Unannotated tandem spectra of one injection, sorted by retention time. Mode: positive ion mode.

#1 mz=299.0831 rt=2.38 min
110.072 / 63, 119.031 / 78, 129.102 / 67, 136.063 / 999, 137.068 / 92, 148.055 / 96, 152.018 / 107, 152.053 / 81, 173.051 / 78, 176.087 / 74, 179.121 / 74, 184.029 / 63, 192.102 / 41, 212.146 / 104, 218.066 / 85, 219.038 / 52, 224.033 / 81, 228.970 / 111, 229.097 / 63, 231.092 / 100, 239.240 / 81, 241.218 / 92, 244.982 / 55, 250.094 / 44, 251.140 / 111, 253.961 / 81, 255.131 / 133, 256.140 / 104, 256.992 / 55, 277.900 / 104, 279.054 / 74, 297.138 / 196

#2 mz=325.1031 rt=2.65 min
136.073 / 46, 150.057 / 999, 151.058 / 49, 160.067 / 41, 161.074 / 56, 199.137 / 41, 211.154 / 65, 213.125 / 248, 233.066 / 41, 259.134 / 45, 278.984 / 48, 302.185 / 48, 325.105 / 216

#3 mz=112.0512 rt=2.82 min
93.012 / 124, 94.048 / 130, 112.051 / 999

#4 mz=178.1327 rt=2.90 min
79.031 / 82, 92.903 / 89, 130.999 / 89, 133.011 / 100, 141.054 / 134, 149.015 / 111, 150.013 / 104, 167.017 / 67, 172.056 / 115, 173.120 / 59, 178.134 / 999

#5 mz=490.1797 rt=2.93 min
125.074 / 60, 126.038 / 191, 142.032 / 39, 143.064 / 51, 171.061 / 270, 172.062 / 69, 177.035 / 73, 191.116 / 47, 197.099 / 54, 200.889 / 39, 207.043 / 49, 215.090 / 49, 226.104 / 41, 226.894 / 43, 231.116 / 69, 271.062 / 39, 287.032 / 39, 287.150 / 62, 289.029 / 43, 290.114 / 71, 308.039 / 80, 328.774 / 90, 337.195 / 56, 345.053 / 47, 349.090 / 54, 365.368 / 43, 365.423 / 54, 373.037 / 41, 379.093 / 43, 394.134 / 45, 407.062 / 41, 452.243 / 41, 455.038 / 52, 485.188 / 45, 488.271 / 41, 490.179 / 999

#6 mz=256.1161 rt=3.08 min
84.081 / 73, 106.977 / 118, 137.065 / 118, 149.118 / 73, 196.889 / 57, 203.003 / 77, 208.100 / 110, 209.101 / 102, 209.160 / 81, 216.997 / 134, 237.121 / 57, 237.229 / 138, 239.049 / 93, 253.830 / 49, 256.119 / 999

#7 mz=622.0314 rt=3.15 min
88.051 / 40, 129.106 / 62, 223.051 / 39, 230.141 / 36, 237.123 / 38, 240.138 / 52, 256.055 / 47, 263.052 / 43, 283.092 / 38, 285.113 / 40, 289.941 / 48, 334.934 / 45, 358.950 / 39, 393.961 / 48, 395.965 / 44, 399.700 / 43, 401.166 / 53, 413.979 / 88, 415.971 / 47, 436.515 / 40, 475.995 / 63, 503.247 / 43, 526.779 / 43, 540.006 / 154, 554.025 / 45, 558.016 / 45, 564.944 / 39, 565.735 / 48, 572.076 / 58, 613.963 / 40, 618.082 / 41, 618.527 / 43, 618.614 / 53, 620.279 / 83, 620.320 / 44, 622.032 / 999

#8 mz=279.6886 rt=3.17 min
84.045 / 652, 94.050 / 428, 104.055 / 673, 120.078 / 571, 129.073 / 571, 130.090 / 387, 132.097 / 550, 160.137 / 530, 163.121 / 449, 168.923 / 469, 171.069 / 673, 191.904 / 428, 196.151 / 387, 197.149 / 999, 206.155 / 571, 219.084 / 387, 222.963 / 754, 229.148 / 347, 234.131 / 408, 250.041 / 612, 250.150 / 877, 250.196 / 367, 257.055 / 367, 266.190 / 530, 272.059 / 449

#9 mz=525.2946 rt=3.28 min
84.046 / 167, 84.080 / 195, 86.099 / 358, 129.104 / 464, 133.062 / 198, 136.076 / 294, 171.111 / 290, 175.119 / 149, 185.091 / 266, 187.145 / 577, 213.122 / 181, 215.130 / 280, 225.091 / 152, 268.125 / 163, 324.085 / 227, 324.692 / 159, 381.222 / 177, 393.215 / 170, 396.226 / 195, 453.912 / 195, 471.250 / 174, 476.559 / 188, 478.247 / 198, 480.255 / 184, 480.739 / 252, 485.683 / 181, 489.265 / 149, 504.603 / 167, 515.257 / 170, 517.244 / 149, 520.269 / 174, 522.216 / 191, 522.275 / 471, 522.816 / 202, 523.782 / 145, 525.293 / 999

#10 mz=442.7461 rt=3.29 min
86.095 / 105, 110.071 / 100, 115.077 / 74, 129.100 / 117, 133.062 / 129, 177.086 / 86, 180.985 / 86, 189.134 / 96, 195.100 / 84, 196.159 / 76, 249.168 / 127, 258.194 / 74, 263.091 / 115, 285.188 / 79, 289.135 / 112, 292.202 / 139, 296.140 / 74, 305.153 / 86, 327.141 / 84, 328.195 / 380, 353.249 / 76, 368.202 / 76, 371.184 / 84, 381.160 / 100, 381.190 / 76, 383.147 / 96, 407.038 / 93, 414.225 / 127, 419.198 / 79, 433.231 / 86, 437.491 / 76, 438.476 / 88, 440.237 / 172, 440.721 / 91, 441.129 / 81, 442.746 / 999

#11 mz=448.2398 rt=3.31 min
85.043 / 91, 86.099 / 203, 129.105 / 125, 154.075 / 91, 169.136 / 107, 172.115 / 125, 187.145 / 999, 188.149 / 232, 192.012 / 88, 203.104 / 169, 204.040 / 88, 213.156 / 96, 215.137 / 359, 235.158 / 94, 288.158 / 88, 308.146 / 91, 316.151 / 112, 316.199 / 122, 374.777 / 112, 394.463 / 203, 394.710 / 151, 401.827 / 135, 422.985 / 120, 430.414 / 125, 436.503 / 109, 439.247 / 112, 443.737 / 109, 446.331 / 107, 446.720 / 109, 448.234 / 250

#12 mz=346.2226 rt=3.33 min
79.056 / 64, 84.045 / 59, 85.032 / 110, 86.097 / 109, 104.061 / 41, 116.071 / 124, 120.081 / 79, 122.099 / 39, 125.060 / 55, 139.113 / 41, 141.108 / 35, 144.101 / 70, 149.064 / 34, 149.095 / 62, 167.105 / 64, 170.105 / 42, 175.119 / 34, 186.063 / 49, 211.098 / 51, 212.116 / 47, 215.143 / 34, 221.044 / 33, 221.091 / 44, 229.114 / 76, 240.137 / 35, 267.140 / 40, 273.114 / 35, 278.117 / 34, 291.161 / 39, 327.197 / 36, 340.923 / 39, 342.264 / 47, 344.223 / 40, 346.225 / 999

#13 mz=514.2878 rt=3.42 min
84.080 / 135, 86.098 / 112, 110.074 / 81, 133.061 / 93, 136.079 / 67, 143.079 / 59, 145.098 / 65, 157.096 / 150, 166.095 / 70, 183.150 / 130, 185.092 / 377, 197.076 / 60, 199.110 / 107, 208.107 / 93, 212.107 / 82, 217.118 / 312, 235.120 / 71, 242.111 / 102, 298.172 / 98, 327.149 / 70, 346.092 / 84, 362.263 / 64, 389.691 / 60, 391.144 / 79, 391.189 / 76, 398.251 / 64, 403.101 / 78, 412.888 / 70, 430.720 / 81, 484.093 / 67, 508.567 / 62, 511.270 / 102, 511.306 / 164, 512.184 / 68, 512.259 / 115, 514.288 / 999

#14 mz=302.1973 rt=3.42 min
81.072 / 87, 84.079 / 125, 85.066 / 144, 86.068 / 102, 99.081 / 197, 107.071 / 117, 110.071 / 125, 113.060 / 95, 123.837 / 79, 129.108 / 174, 133.017 / 106, 133.103 / 91, 141.020 / 83, 141.096 / 106, 142.071 / 106, 143.117 / 132, 146.064 / 132, 170.078 / 125, 171.117 / 83, 176.134 / 204, 184.073 / 98, 184.098 / 106, 188.069 / 91, 227.148 / 106, 228.137 / 83, 243.092 / 91, 243.121 / 98, 258.067 / 87, 260.786 / 117, 271.106 / 136, 281.193 / 95, 281.845 / 106, 284.195 / 132, 286.157 / 83, 288.175 / 87, 302.197 / 999

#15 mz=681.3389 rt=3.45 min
86.096 / 196, 116.070 / 174, 120.082 / 360, 129.102 / 298, 133.060 / 104, 136.077 / 169, 161.093 / 166, 171.054 / 107, 209.096 / 139, 226.120 / 196, 227.105 / 240, 255.142 / 126, 277.156 / 107, 341.141 / 117, 359.116 / 154, 410.227 / 154, 438.245 / 117, 536.499 / 117, 623.796 / 169, 624.308 / 285, 654.517 / 124, 655.668 / 114, 665.342 / 107, 675.005 / 121, 676.097 / 139, 678.015 / 136, 678.317 / 174, 678.673 / 146, 678.868 / 144, 679.026 / 112, 679.309 / 999, 679.679 / 112, 681.349 / 548

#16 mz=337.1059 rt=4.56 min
88.038 / 96, 120.009 / 71, 123.030 / 85, 123.045 / 145, 131.092 / 99, 140.999 / 74, 146.098 / 81, 159.093 / 67, 168.139 / 71, 172.079 / 103, 183.023 / 64, 205.966 / 103, 213.055 / 74, 221.049 / 81, 222.138 / 64, 225.056 / 64, 228.871 / 74, 243.098 / 67, 247.042 / 92, 255.035 / 71, 264.091 / 53, 266.990 / 64, 271.031 / 110, 272.869 / 53, 273.182 / 117, 287.080 / 53, 291.011 / 50, 312.674 / 85, 313.207 / 92, 318.155 / 117, 333.371 / 42, 335.157 / 81, 335.222 / 85, 335.306 / 64, 337.104 / 999

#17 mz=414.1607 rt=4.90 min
76.025 / 72, 122.028 / 999, 164.018 / 40, 183.089 / 43, 194.095 / 41, 197.107 / 128, 204.101 / 70, 219.118 / 48, 225.105 / 135, 226.109 / 90, 233.118 / 411, 239.120 / 110, 240.129 / 284, 254.124 / 605, 261.131 / 70, 269.120 / 57, 275.129 / 450, 281.130 / 123, 282.146 / 60, 284.138 / 357, 285.140 / 50, 293.141 / 973, 299.138 / 196, 300.145 / 59, 353.656 / 140

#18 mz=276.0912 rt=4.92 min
85.099 / 137, 100.020 / 96, 113.006 / 86, 128.054 / 79, 147.116 / 96, 156.049 / 209, 156.067 / 381, 174.058 / 130, 176.024 / 48, 184.099 / 996, 185.108 / 151, 187.007 / 120, 190.066 / 55, 202.050 / 110, 203.055 / 96, 212.033 / 72, 213.923 / 62, 230.084 / 577, 231.090 / 82, 232.078 / 76, 234.929 / 82, 236.957 / 93, 237.068 / 82, 248.066 / 62, 251.059 / 86, 252.965 / 76, 253.084 / 58, 255.108 / 96, 260.007 / 55, 263.055 / 127, 264.121 / 76, 267.123 / 41, 276.093 / 999

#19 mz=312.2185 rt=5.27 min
85.029 / 250, 115.056 / 63, 143.095 / 40, 146.032 / 48, 149.062 / 136, 156.203 / 40, 157.100 / 61, 165.071 / 63, 165.113 / 63, 181.080 / 66, 198.083 / 58, 203.001 / 50, 220.042 / 68, 220.966 / 73, 221.031 / 61, 221.995 / 96, 227.080 / 76, 228.970 / 38, 234.012 / 61, 235.009 / 45, 235.039 / 61, 237.025 / 58, 239.049 / 73, 240.068 / 53, 240.093 / 55, 243.095 / 96, 244.030 / 53, 255.116 / 68, 268.137 / 53, 269.129 / 45, 281.003 / 33, 288.158 / 71, 291.001 / 40, 297.122 / 121, 312.220 / 999

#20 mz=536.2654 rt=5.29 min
129.103 / 99, 135.105 / 126, 148.005 / 661, 186.093 / 109, 215.177 / 103, 250.022 / 96, 296.136 / 119, 302.136 / 99, 303.042 / 119, 338.993 / 132, 342.140 / 116, 387.022 / 116, 389.693 / 132, 392.250 / 96, 393.247 / 179, 410.263 / 129, 411.256 / 433, 412.263 / 103, 432.689 / 109, 446.135 / 112, 461.250 / 109, 462.107 / 103, 463.265 / 109, 480.265 / 215, 483.882 / 112, 491.223 / 99, 513.734 / 106, 518.249 / 999, 518.322 / 99, 519.250 / 136, 520.268 / 152, 521.268 / 146, 522.234 / 146, 523.294 / 112, 534.259 / 199, 536.262 / 986

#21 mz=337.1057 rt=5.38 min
101.101 / 62, 119.088 / 194, 133.084 / 88, 135.037 / 97, 166.072 / 92, 173.096 / 97, 176.035 / 141, 182.953 / 88, 189.166 / 101, 192.916 / 88, 193.004 / 150, 193.077 / 97, 211.016 / 75, 212.986 / 92, 215.023 / 92, 215.104 / 66, 218.034 / 101, 219.072 / 57, 229.152 / 132, 247.050 / 88, 255.091 / 88, 256.000 / 132, 260.084 / 84, 291.202 / 66, 299.124 / 114, 303.123 / 114, 303.956 / 128, 310.945 / 48, 317.210 / 79, 322.113 / 101, 323.679 / 158, 328.113 / 88, 331.214 / 62, 335.133 / 79, 335.218 / 150, 337.104 / 999

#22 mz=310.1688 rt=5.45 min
120.010 / 101, 129.058 / 109, 137.041 / 86, 138.021 / 999, 160.994 / 78, 172.123 / 93, 175.134 / 82, 179.952 / 89, 180.043 / 136, 183.024 / 70, 186.128 / 78, 190.947 / 144, 198.042 / 556, 199.977 / 124, 204.143 / 101, 207.994 / 187, 212.943 / 101, 219.166 / 62, 226.050 / 101, 233.174 / 89, 236.943 / 70, 237.035 / 109, 249.223 / 74, 251.094 / 93, 252.957 / 66, 263.010 / 171, 267.030 / 194, 273.195 / 97, 275.009 / 97, 284.133 / 113, 290.268 / 82, 299.247 / 136, 300.133 / 136, 300.176 / 113, 308.123 / 70, 310.167 / 816

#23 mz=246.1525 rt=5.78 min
81.069 / 27, 86.986 / 24, 87.024 / 22, 118.967 / 24, 123.120 / 55, 125.827 / 38, 142.167 / 84, 157.011 / 57, 158.106 / 31, 159.119 / 48, 182.945 / 48, 182.966 / 33, 183.921 / 24, 200.143 / 53, 212.984 / 38, 227.217 / 34, 228.228 / 45, 229.125 / 165, 230.130 / 53, 237.030 / 36, 244.233 / 60, 246.153 / 999

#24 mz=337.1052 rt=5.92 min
84.082 / 88, 110.075 / 107, 124.076 / 52, 137.024 / 65, 167.080 / 49, 171.123 / 75, 172.117 / 59, 174.142 / 78, 179.103 / 81, 196.140 / 65, 203.001 / 52, 214.076 / 81, 216.131 / 68, 227.189 / 111, 234.189 / 81, 237.186 / 59, 249.933 / 59, 253.953 / 75, 259.176 / 49, 263.010 / 94, 263.202 / 68, 263.905 / 98, 265.067 / 72, 268.151 / 150, 275.909 / 62, 276.195 / 72, 300.197 / 81, 301.233 / 111, 310.839 / 72, 313.952 / 114, 314.117 / 98, 317.210 / 62, 321.230 / 59, 326.664 / 111, 333.080 / 72, 337.100 / 999

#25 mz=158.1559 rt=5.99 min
106.992 / 83, 115.944 / 133, 122.058 / 170, 125.009 / 87, 128.950 / 129, 133.967 / 87, 139.120 / 141, 158.154 / 999

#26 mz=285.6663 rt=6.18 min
95.090 / 121, 136.046 / 112, 159.115 / 112, 162.110 / 142, 173.128 / 138, 175.074 / 112, 175.091 / 116, 181.106 / 112, 193.107 / 125, 194.119 / 125, 201.997 / 168, 206.113 / 134, 215.116 / 426, 215.229 / 172, 221.098 / 138, 224.064 / 134, 224.128 / 999, 227.090 / 112, 230.213 / 108, 233.128 / 461, 234.136 / 138, 236.138 / 159, 242.137 / 233, 253.151 / 103, 254.145 / 129, 254.859 / 103, 260.142 / 151, 262.141 / 116, 263.158 / 151, 265.138 / 129, 271.124 / 198, 272.145 / 375, 274.164 / 155, 283.158 / 108

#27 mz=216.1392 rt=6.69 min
100.970 / 74, 123.082 / 70, 129.025 / 111, 132.084 / 96, 146.094 / 78, 162.915 / 78, 165.005 / 96, 167.009 / 70, 186.086 / 92, 192.016 / 122, 195.011 / 48, 198.128 / 59, 205.102 / 130, 210.994 / 92, 216.138 / 999

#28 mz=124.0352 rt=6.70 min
78.034 / 465, 80.049 / 999

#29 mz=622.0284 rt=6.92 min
184.998 / 40, 185.949 / 61, 209.108 / 37, 210.872 / 42, 232.925 / 65, 243.936 / 45, 245.939 / 70, 254.928 / 75, 288.291 / 76, 290.926 / 61, 296.174 / 39, 302.978 / 45, 309.950 / 57, 310.213 / 37, 312.941 / 39, 351.953 / 53, 373.972 / 40, 429.065 / 50, 457.992 / 40, 467.250 / 56, 471.088 / 36, 475.986 / 103, 478.017 / 37, 482.132 / 59, 485.238 / 50, 492.914 / 50, 500.054 / 40, 505.489 / 53, 514.236 / 37, 532.273 / 40, 540.017 / 87, 556.365 / 42, 579.078 / 42, 620.244 / 48, 620.366 / 64, 622.028 / 999

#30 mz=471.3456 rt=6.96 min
95.084 / 95, 111.080 / 122, 119.088 / 188, 133.101 / 208, 135.082 / 132, 145.104 / 147, 148.122 / 95, 149.132 / 98, 163.152 / 120, 164.160 / 93, 175.147 / 235, 177.127 / 98, 177.159 / 156, 183.120 / 166, 187.147 / 232, 189.164 / 117, 191.151 / 95, 197.124 / 98, 201.169 / 132, 203.176 / 215, 205.160 / 151, 211.150 / 103, 221.188 / 220, 247.170 / 130, 331.226 / 103, 407.334 / 115, 423.336 / 95, 425.342 / 100, 435.205 / 100, 435.330 / 127, 441.345 / 249, 453.338 / 579, 454.340 / 215, 468.194 / 103, 469.281 / 117, 471.345 / 999

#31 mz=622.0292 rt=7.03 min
87.056 / 35, 123.998 / 42, 125.994 / 34, 210.010 / 35, 211.181 / 37, 242.940 / 42, 245.937 / 93, 246.917 / 92, 252.941 / 37, 266.197 / 35, 289.944 / 62, 324.951 / 44, 329.707 / 39, 330.008 / 43, 333.953 / 50, 373.168 / 33, 378.959 / 33, 393.961 / 88, 406.920 / 50, 421.160 / 39, 449.728 / 33, 455.983 / 34, 475.986 / 33, 477.986 / 52, 513.205 / 47, 518.257 / 49, 527.018 / 47, 535.493 / 35, 542.881 / 68, 557.983 / 45, 558.021 / 39, 575.285 / 33, 586.249 / 33, 593.974 / 34, 601.634 / 35, 622.028 / 999

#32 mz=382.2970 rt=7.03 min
85.029 / 102, 101.023 / 69, 107.088 / 135, 121.102 / 117, 130.998 / 87, 132.008 / 91, 142.959 / 91, 161.089 / 77, 161.103 / 95, 177.073 / 120, 190.990 / 62, 222.008 / 102, 226.889 / 66, 230.198 / 77, 239.100 / 117, 257.225 / 77, 265.121 / 80, 266.214 / 62, 272.238 / 113, 295.993 / 80, 296.292 / 168, 298.983 / 150, 299.126 / 66, 301.132 / 62, 303.109 / 80, 331.172 / 84, 348.189 / 91, 354.968 / 95, 363.282 / 51, 365.810 / 51, 366.318 / 80, 367.314 / 73, 370.785 / 62, 370.840 / 47, 380.069 / 47, 382.295 / 999

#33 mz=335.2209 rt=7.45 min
106.038 / 42, 115.073 / 42, 123.061 / 33, 136.052 / 29, 147.116 / 35, 149.058 / 24, 150.065 / 79, 170.115 / 28, 191.108 / 35, 201.124 / 31, 220.017 / 26, 245.135 / 35, 247.001 / 60, 261.036 / 40, 279.145 / 39, 282.906 / 25, 288.176 / 28, 291.129 / 42, 292.115 / 25, 298.104 / 46, 299.143 / 35, 311.173 / 37, 317.318 / 33, 319.290 / 42, 325.101 / 36, 326.153 / 36, 333.172 / 31, 333.210 / 43, 333.248 / 32, 335.221 / 999

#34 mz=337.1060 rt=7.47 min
125.022 / 46, 149.129 / 33, 156.995 / 41, 187.101 / 35, 190.133 / 36, 201.125 / 33, 202.922 / 39, 207.170 / 39, 209.117 / 36, 216.107 / 41, 240.101 / 48, 248.160 / 35, 255.011 / 36, 255.994 / 44, 265.002 / 52, 271.997 / 46, 272.873 / 38, 279.877 / 41, 280.013 / 36, 289.184 / 38, 294.008 / 46, 300.969 / 32, 335.185 / 90, 335.221 / 796, 337.106 / 999

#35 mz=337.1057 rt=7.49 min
95.088 / 60, 124.998 / 63, 133.067 / 67, 143.847 / 67, 155.011 / 56, 165.957 / 29, 167.144 / 33, 178.926 / 50, 184.067 / 63, 193.002 / 46, 206.884 / 31, 209.128 / 56, 215.168 / 56, 239.026 / 38, 240.103 / 35, 246.957 / 40, 251.073 / 54, 256.228 / 58, 257.168 / 52, 261.195 / 29, 263.005 / 79, 264.035 / 42, 275.977 / 38, 281.149 / 79, 289.723 / 29, 290.202 / 46, 291.270 / 33, 291.943 / 27, 294.980 / 48, 303.144 / 31, 304.086 / 54, 311.150 / 52, 312.897 / 44, 335.188 / 152, 335.218 / 196, 337.103 / 999

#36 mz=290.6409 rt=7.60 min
86.099 / 588, 91.053 / 255, 93.070 / 177, 104.106 / 701, 131.003 / 198, 135.929 / 184, 146.104 / 156, 149.008 / 184, 154.943 / 184, 157.036 / 163, 158.045 / 241, 169.052 / 227, 172.954 / 283, 180.953 / 163, 181.024 / 191, 184.074 / 616, 185.010 / 220, 185.077 / 177, 190.958 / 156, 198.968 / 340, 211.065 / 184, 216.975 / 163, 217.080 / 184, 228.981 / 191, 230.947 / 205, 238.158 / 163, 240.101 / 999, 241.039 / 163, 252.102 / 156, 254.113 / 184, 255.107 / 255, 276.046 / 213, 278.161 / 241, 281.094 / 220, 282.140 / 425

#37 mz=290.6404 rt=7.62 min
88.041 / 588, 104.110 / 999, 112.992 / 235, 117.065 / 188, 118.921 / 364, 131.090 / 270, 137.027 / 235, 145.020 / 270, 154.950 / 388, 176.988 / 329, 180.997 / 270, 181.019 / 235, 184.043 / 188, 184.072 / 400, 198.972 / 529, 202.955 / 188, 206.951 / 482, 209.044 / 341, 216.979 / 294, 228.972 / 223, 235.287 / 388, 236.985 / 282, 246.985 / 212, 254.990 / 223, 262.043 / 235, 264.061 / 200, 265.902 / 259, 266.943 / 282, 277.227 / 317

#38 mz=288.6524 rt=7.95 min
79.055 / 133, 81.072 / 127, 95.089 / 214, 101.087 / 130, 104.108 / 263, 125.001 / 353, 154.941 / 109, 157.002 / 163, 174.028 / 157, 177.022 / 112, 184.077 / 999, 188.945 / 106, 198.969 / 145, 214.944 / 112, 224.003 / 142, 224.068 / 139, 224.104 / 130, 237.988 / 193, 240.100 / 875, 253.100 / 106, 255.995 / 223, 256.094 / 103, 258.015 / 127, 258.107 / 136, 262.105 / 169, 265.187 / 106, 268.110 / 118, 274.009 / 112, 287.135 / 344

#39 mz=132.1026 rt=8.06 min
84.103 / 88, 86.097 / 999, 90.906 / 66, 109.020 / 126, 132.104 / 833

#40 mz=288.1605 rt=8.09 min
86.088 / 218, 99.079 / 173, 112.989 / 195, 125.098 / 203, 149.014 / 173, 149.943 / 188, 155.949 / 203, 177.006 / 150, 181.027 / 158, 184.072 / 999, 216.986 / 383, 228.953 / 143, 228.982 / 413, 237.027 / 165, 237.050 / 173, 240.100 / 946, 241.097 / 270, 258.050 / 143, 267.739 / 173, 268.266 / 173, 272.184 / 188, 285.007 / 105, 286.156 / 300, 286.220 / 135, 286.309 / 143

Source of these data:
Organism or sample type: Mus musculus
Mass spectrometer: maXis
Treatment: Streptococcus with PIC
Material: placenta
Project: CalTech murine model autism study
MassIVE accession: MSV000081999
